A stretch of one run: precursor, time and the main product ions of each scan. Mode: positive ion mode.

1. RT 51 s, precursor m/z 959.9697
218.9439	5
321.9267	4
339.2885	4
424.4920	5
451.5031	6
492.7257	5
498.9945	4
527.7849	4
675.9712	3
713.9673	3
716.1381	6
769.3462	4
777.6857	3
791.3559	7
887.2250	5
896.6671	2
901.9932	3
923.9398	4
927.8598	4
941.9725	5
957.9904	4
959.9620	100

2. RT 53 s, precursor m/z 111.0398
79.0169	27
87.0037	21
88.0267	26
97.0270	100
98.8644	8
99.0148	31

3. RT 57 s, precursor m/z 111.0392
88.0249	93
94.0161	13
96.0098	23
97.0296	100
99.0123	72
100.0315	53
109.0401	27
109.0616	7

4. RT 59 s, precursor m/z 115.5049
97.0053	34
106.0406	44
106.4980	48
115.5043	100

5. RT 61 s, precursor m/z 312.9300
214.9307	19
225.8972	23
252.8995	27
253.2267	15
253.8707	18
254.8862	23
258.9033	72
259.9034	31
260.9282	28
269.8597	17
276.9056	76
281.1577	14
290.9001	20
294.9288	77
295.9165	16
298.1716	15
299.9004	30
307.0353	14
310.9170	19
311.1852	18
311.2549	38
312.9281	100

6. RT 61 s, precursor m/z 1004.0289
84.9098	6
339.9471	4
433.9469	6
448.0595	5
605.7956	5
635.2496	7
677.9707	6
759.4155	7
769.9799	6
789.9629	8
790.0035	6
830.0144	9
843.1404	10
852.1402	10
902.1078	5
936.6124	6
943.9954	100
944.0603	19
944.1318	6
944.9944	30
961.0585	5
1001.9473	8

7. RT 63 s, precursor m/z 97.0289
78.9950	100

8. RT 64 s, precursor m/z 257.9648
163.1503	49
182.0612	44
194.9070	47
198.9246	49
208.9326	58
212.9265	35
217.9735	40
221.1963	61
234.9585	100
238.9420	26
239.1507	53
239.2408	30
240.1564	40
242.1762	27
252.9654	52

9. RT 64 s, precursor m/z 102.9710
82.0218	27
84.9609	100
88.0247	28
102.9678	29

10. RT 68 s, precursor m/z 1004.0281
236.9718	6
490.9082	5
619.9254	3
736.9221	3
789.9828	4
810.6887	3
899.5247	4
903.0110	5
943.9929	100
944.9803	19
945.0347	11
945.9970	13
969.6347	5
985.1473	4

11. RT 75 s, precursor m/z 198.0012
138.9604	49
144.9435	59
152.9547	40
170.9666	56
177.0017	38
178.9733	35
179.9916	49
181.0878	40
188.0443	51
188.9797	48
198.0014	100

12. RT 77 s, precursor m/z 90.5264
75.1774	7
88.0216	100

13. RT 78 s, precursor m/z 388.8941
273.8853	15
274.8953	19
283.8675	15
293.8946	25
298.8355	13
310.9147	43
314.8510	18
334.8742	14
336.8648	19
352.8832	23
353.0646	25
354.8837	52
355.8589	14
357.2192	20
364.8952	13
368.8965	46
370.8807	20
371.3442	18
372.8736	17
372.9055	23
377.8665	15
388.8909	100

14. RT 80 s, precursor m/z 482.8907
101.0645	21
262.9164	16
314.8602	38
316.8896	19
332.8626	20
343.2792	18
353.8949	19
377.8184	22
392.8336	34
397.8903	17
400.8164	21
422.3152	14
428.8035	15
428.8521	23
435.8226	25
446.8631	42
447.8647	14
450.8328	18
458.8176	18
459.4656	15
464.8788	100
465.8777	20

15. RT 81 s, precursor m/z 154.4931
125.9692	53
126.9994	32
130.9104	47
132.0463	100
133.9769	42
136.9492	25

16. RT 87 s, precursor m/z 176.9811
83.9299	5
106.9929	8
113.9618	9
117.9328	5
130.0125	7
133.9787	12
134.0710	7
135.0119	9
136.0184	10
140.9601	11
143.9563	5
157.9597	2
158.9682	19
159.9660	7
174.0004	3
176.9780	100

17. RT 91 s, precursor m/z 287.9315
121.1066	52
158.1184	83
193.9548	57
209.1726	13
210.8934	10
222.8825	53
237.0953	44
240.8825	36
266.9200	100
269.1613	40
273.2447	56
278.9277	87

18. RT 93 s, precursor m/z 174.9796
97.0132	9
106.9902	19
125.0013	8
126.0026	8
128.0210	6
129.9568	2
140.9447	7
146.0291	14
147.0263	8
152.8555	2
154.0608	17
156.9614	19
156.9804	15
157.9579	7
158.0055	26
174.9820	100

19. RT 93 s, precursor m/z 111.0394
79.0161	100
86.9159	18
87.0034	34
88.0225	61
91.0316	28
97.0307	67
98.8616	20

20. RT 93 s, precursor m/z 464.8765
266.8607	21
287.1569	27
309.8464	22
314.8571	27
332.8649	47
343.8331	27
350.8950	24
354.3308	22
356.8102	24
359.8772	26
368.8854	36
384.8178	37
389.1303	21
392.8306	44
393.8364	30
404.1651	29
410.8346	39
428.8568	84
429.8611	26
440.8026	27
446.8567	100
464.8726	95

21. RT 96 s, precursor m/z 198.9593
81.0693	89
84.9599	88
121.0971	31
134.9466	69
152.9552	53
158.9655	86
164.9193	25
174.9849	100
182.9323	41
188.9781	96
191.9347	68
192.9873	86
195.9603	78

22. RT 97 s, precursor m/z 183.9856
84.0878	12
84.9626	23
106.9584	15
115.9667	14
124.9740	40
125.9904	18
130.9603	11
133.9811	16
141.9561	27
141.9866	12
142.9922	14
143.9978	19
148.9800	13
154.9598	14
159.9706	100
160.9684	14
162.0062	46
163.9620	18
166.9559	11
172.9675	14
177.9800	21
181.9793	19

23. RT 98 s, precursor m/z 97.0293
78.9961	100
79.2922	12
92.1611	63

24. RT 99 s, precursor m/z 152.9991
106.9996	11
125.0026	8
133.0558	28
134.9881	12
143.0148	17
152.9977	100

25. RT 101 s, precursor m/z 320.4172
145.0169	25
206.8777	23
207.0520	46
215.8868	30
221.1211	36
225.8661	32
240.0527	28
243.8649	47
246.8697	31
247.8734	26
261.8525	25
272.9254	23
277.0956	100
280.9214	27
290.8854	30
294.0701	33
298.8694	27
300.9201	29
302.9822	25
308.9041	38
316.9008	26
318.8935	28

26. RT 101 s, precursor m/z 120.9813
84.9601	100
102.9695	27
102.9961	3
120.9778	14

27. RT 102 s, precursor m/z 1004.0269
129.0564	6
321.8937	4
330.9673	5
335.9106	3
397.8971	3
687.7238	10
822.7313	5
870.5889	5
872.6802	6
885.1140	4
943.9928	100
944.9905	20
945.9875	4
946.0470	6

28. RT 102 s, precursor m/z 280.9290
186.9058	35
190.8705	32
211.1991	25
211.9573	49
233.0614	38
233.9310	44
234.8981	34
237.8800	30
239.1563	38
252.0829	45
260.9141	100
261.9198	41
262.9032	28
262.9560	33
263.1402	31
263.9038	64
264.8906	24
269.9188	39
270.9143	54
273.8763	26
278.9709	28
279.0614	34

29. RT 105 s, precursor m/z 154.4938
124.9682	58
133.9763	37
134.1028	39
134.9973	47
136.0785	54
136.9511	72
137.9503	42
142.9838	100
143.0132	29
146.0366	74
147.9489	8

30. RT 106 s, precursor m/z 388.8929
284.3269	21
292.9019	23
305.1985	25
310.9172	20
311.8751	38
314.8599	19
316.8500	36
328.9201	22
332.8588	22
337.8701	36
341.2357	21
349.8860	32
351.8739	28
352.8763	28
355.8989	25
358.3743	24
368.3810	26
368.8924	24
370.8859	63
372.8854	31
378.8905	29
388.8878	100

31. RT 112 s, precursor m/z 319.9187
99.1136	18
176.8965	31
180.0974	21
223.9352	33
229.8842	21
236.8974	23
240.9805	22
241.9388	100
248.9361	31
258.9067	87
262.9248	21
263.1537	25
265.8764	14
266.9181	23
272.8865	19
276.9229	31
286.9308	31
291.0038	34
300.9527	25
308.8801	38
309.9107	36
318.2920	33

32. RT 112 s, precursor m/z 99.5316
79.0207	26
87.0033	25
88.0231	100
97.0280	19

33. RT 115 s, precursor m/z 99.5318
79.0203	24
88.0247	100
91.0286	19

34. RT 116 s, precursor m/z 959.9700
234.8980	5
250.9283	4
375.9205	2
389.1846	5
435.0687	5
550.2807	4
575.7372	3
626.2393	4
750.3277	3
767.9844	4
778.6644	3
905.5960	3
906.3733	2
908.8105	4
915.3218	1
916.6249	4
919.8058	1
921.6210	2
938.1844	3
958.0199	5
959.9706	100

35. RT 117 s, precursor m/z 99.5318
79.0190	47
80.0180	23
88.0222	70
97.0276	100

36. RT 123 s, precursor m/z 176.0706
106.9914	10
111.0473	21
122.9505	12
123.0381	13
125.0005	25
134.9861	10
138.9678	21
140.9672	13
142.9852	8
154.0602	12
156.9638	25
156.9893	17
158.0014	19
158.9701	22
159.9681	14
176.0733	100

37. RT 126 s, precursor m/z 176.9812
88.9516	8
125.0009	13
131.9758	11
140.9637	15
141.9604	9
154.0524	24
158.9700	43
159.0416	6
159.9675	38
160.0955	2
163.0344	9
174.9874	10
176.9802	100

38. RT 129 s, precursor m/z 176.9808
125.0017	16
133.9766	15
140.9614	11
141.9585	25
142.9836	17
147.0390	13
157.9740	17
158.9687	53
159.9707	37
169.9736	13
174.9732	15
176.9821	100

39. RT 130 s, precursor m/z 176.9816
106.9914	16
113.9691	19
131.9758	12
140.9571	24
157.9762	8
158.0031	16
158.9678	24
159.9661	12
165.9644	13
174.9899	34
176.9801	100

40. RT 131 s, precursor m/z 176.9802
81.0729	18
96.9950	18
112.1248	3
134.9446	10
140.9617	24
156.9594	7
158.9686	16
163.9979	2
174.9764	10
176.9775	100

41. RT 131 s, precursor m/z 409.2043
202.9550	18
214.9228	13
239.8820	19
241.9424	13
293.0518	12
296.8233	13
316.8474	14
323.8553	16
329.8824	16
332.8794	12
342.3665	13
347.3769	24
351.8087	14
359.8766	14
360.3723	13
369.1172	18
370.8790	19
388.8907	41
389.8358	14
390.8523	13
390.8881	13
409.2025	100

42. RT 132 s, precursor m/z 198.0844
84.9680	4
98.9734	2
118.9973	4
148.0621	4
154.0566	12
157.9698	3
158.9781	4
161.0595	5
169.0632	5
174.9708	7
176.0690	37
178.0676	4
178.9759	2
178.9985	3
179.1100	3
180.9933	3
181.0896	2
193.0369	2
198.0842	100

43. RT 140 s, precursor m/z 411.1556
189.0439	9
233.0683	9
251.0818	9
277.0962	13
278.1025	6
321.1214	11
364.8699	4
365.1500	100
366.1520	20
367.1471	5
397.8233	3
409.1994	5

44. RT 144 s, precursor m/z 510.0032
273.8544	19
332.8650	19
402.2549	17
440.7863	15
451.4796	18
455.9302	15
460.1550	24
463.2020	16
465.8658	17
471.8287	18
474.8333	21
475.8109	17
475.8817	15
476.8858	29
498.5086	57
498.9919	22
506.0860	15
507.1193	15
507.5021	100
507.9746	21
508.0063	17
509.9978	20

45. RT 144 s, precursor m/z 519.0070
189.0400	16
312.9605	14
376.8784	17
410.8360	14
443.9972	16
458.8190	13
464.8020	15
465.3316	17
488.8243	18
490.1032	13
491.8148	20
492.8604	13
498.4949	84
498.9886	24
507.5001	100
507.5432	17
507.9984	35
509.9909	15
510.0294	14
510.4991	14
511.9111	13
516.5096	18

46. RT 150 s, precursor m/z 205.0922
137.9622	14
141.9545	9
142.0290	10
153.0486	8
156.0544	15
160.9906	13
167.9184	10
175.0595	9
182.9770	3
183.0752	18
185.9636	10
186.1186	3
186.9337	9
186.9687	16
188.9717	24
194.9407	11
205.0900	100

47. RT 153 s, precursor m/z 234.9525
121.9828	1
143.9947	5
146.0431	12
181.0245	3
182.9169	5
198.9323	11
198.9608	7
205.0172	8
207.0579	6
216.9386	26
217.0616	6
217.9455	5
218.2307	2
234.9528	100

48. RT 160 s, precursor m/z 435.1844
161.0595	40
166.0185	58
207.1362	47
213.9179	42
243.0332	58
247.0258	51
279.1065	57
294.8312	59
309.0475	41
310.9117	62
312.8444	44
332.9121	54
349.3277	50
349.8934	56
350.8611	42
357.8773	55
361.1565	43
368.8830	100
369.8796	57
379.1029	48
387.4524	70
410.8408	65

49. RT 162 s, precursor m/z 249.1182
139.0562	1
152.0559	1
159.0837	1
161.0671	2
175.0750	1
183.0779	5
185.0684	1
185.9013	1
187.0715	1
189.0462	4
190.0487	1
191.0373	1
205.0891	5
207.0557	3
210.9468	1
212.9178	3
221.9224	1
227.1040	17
228.1074	1
230.9333	1
233.0721	3
249.1170	100

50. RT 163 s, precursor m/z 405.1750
137.0601	14
165.0577	17
215.1646	21
241.9454	21
252.0884	20
256.9083	15
265.0419	15
274.8984	21
280.8791	17
281.0720	16
288.1535	21
291.0337	16
293.8289	16
303.1147	16
309.0919	20
319.9391	17
321.8392	17
332.8591	20
345.0522	15
347.1687	32
368.8864	16
405.1753	100

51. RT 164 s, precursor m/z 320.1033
98.9822	28
132.0851	17
159.0855	19
160.0186	15
167.0748	21
187.0730	29
195.0172	19
207.1037	17
221.1202	27
231.0988	17
232.9278	14
240.9079	14
243.0134	14
245.0244	18
249.1057	42
260.9133	20
263.8791	14
271.0539	28
293.1165	20
312.1041	15
318.1669	18
320.1040	100

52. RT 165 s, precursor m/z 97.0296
78.9690	100

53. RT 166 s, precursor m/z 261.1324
159.0724	5
175.0956	3
178.8888	3
183.0835	3
189.0524	5
190.0433	2
204.9016	4
207.0511	5
212.0826	3
214.9226	3
222.0808	4
224.8946	3
237.0960	4
237.9480	3
239.1549	5
242.0641	3
252.9225	2
261.1302	100

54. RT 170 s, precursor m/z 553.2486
437.2347	7
438.2405	1
495.2422	11
496.2442	4
553.2475	100

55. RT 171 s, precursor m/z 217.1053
132.0345	6
152.9532	5
157.0900	5
161.0614	5
162.0088	3
167.0625	7
182.9153	5
191.9176	5
191.9380	4
192.9390	8
209.0647	3
217.1034	100

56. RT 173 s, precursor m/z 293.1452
89.0659	3
91.0520	3
126.0590	2
163.0287	3
177.1343	3
196.0959	3
205.0911	6
207.0587	3
215.9031	3
223.9331	2
232.9327	2
233.0650	8
249.1185	5
251.0785	2
262.1199	2
269.9194	2
271.1334	17
272.1427	2
277.0845	3
291.2332	2
291.2938	3
293.1448	100

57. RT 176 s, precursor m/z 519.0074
123.0486	11
210.0117	11
229.9648	17
306.1211	14
309.0321	13
312.9651	12
341.3938	10
346.8879	10
349.2025	12
349.2951	16
364.9049	11
392.8524	12
416.7632	13
432.3811	12
464.1068	12
488.8087	12
498.4911	52
498.9983	19
507.4969	100
507.9842	12
508.0202	10
517.0467	15

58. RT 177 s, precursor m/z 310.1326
130.0773	37
179.1447	25
181.0469	63
193.0669	65
207.0403	26
213.8882	30
235.0840	32
236.8995	27
248.8854	37
258.8962	24
269.9164	29
272.9249	36
279.8896	36
280.9254	42
281.9004	34
283.0816	26
290.8921	26
299.9013	29
304.9465	29
306.0886	26
308.1245	28
310.1292	100

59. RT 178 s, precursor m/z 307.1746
86.8816	23
89.0577	37
98.9787	33
133.0896	50
147.0509	23
177.1119	33
188.0977	37
197.8809	28
207.0538	23
224.9151	22
235.8777	29
247.9017	22
260.9066	36
273.1492	27
274.9136	20
285.9381	26
286.9385	31
287.0106	34
288.9355	20
296.9317	27
297.9022	24
305.1521	100

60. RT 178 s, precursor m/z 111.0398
87.0051	46
88.0213	33
97.0297	100
99.0137	33
109.0408	40

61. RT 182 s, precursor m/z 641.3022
236.0814	5
259.0945	5
321.1371	4
343.1881	5
373.8423	6
391.9912	5
446.1249	6
464.1348	9
465.3297	4
479.1653	4
525.2846	7
525.3120	4
526.2861	5
528.7562	5
580.1005	5
583.2856	17
584.2953	5
624.2222	4
638.5785	4
639.1887	11
639.3997	4
641.3012	100

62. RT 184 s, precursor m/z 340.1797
83.0928	60
166.0899	59
172.8666	52
181.0485	45
188.0834	45
237.0425	62
243.8757	64
247.0767	59
248.0216	44
266.8495	98
279.0766	61
287.8850	60
288.7990	58
301.1294	62
311.0948	49
312.3875	89
323.1852	50
328.1018	61
329.8997	86
334.0980	44
337.3849	49
340.1786	100

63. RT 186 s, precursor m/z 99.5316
79.0154	100
87.0368	14
88.0230	80

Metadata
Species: Homo sapiens
MS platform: maXis
Preparation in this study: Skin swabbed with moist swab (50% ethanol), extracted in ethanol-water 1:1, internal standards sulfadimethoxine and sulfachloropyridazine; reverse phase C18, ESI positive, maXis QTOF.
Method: C18 reverse phase, ESI positive, maXis
Extract: ethanol-water 1:1
Clinical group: healthy
Material: facial skin swab
Study: Shiseido skin samples
Keywords: skin, beauty products
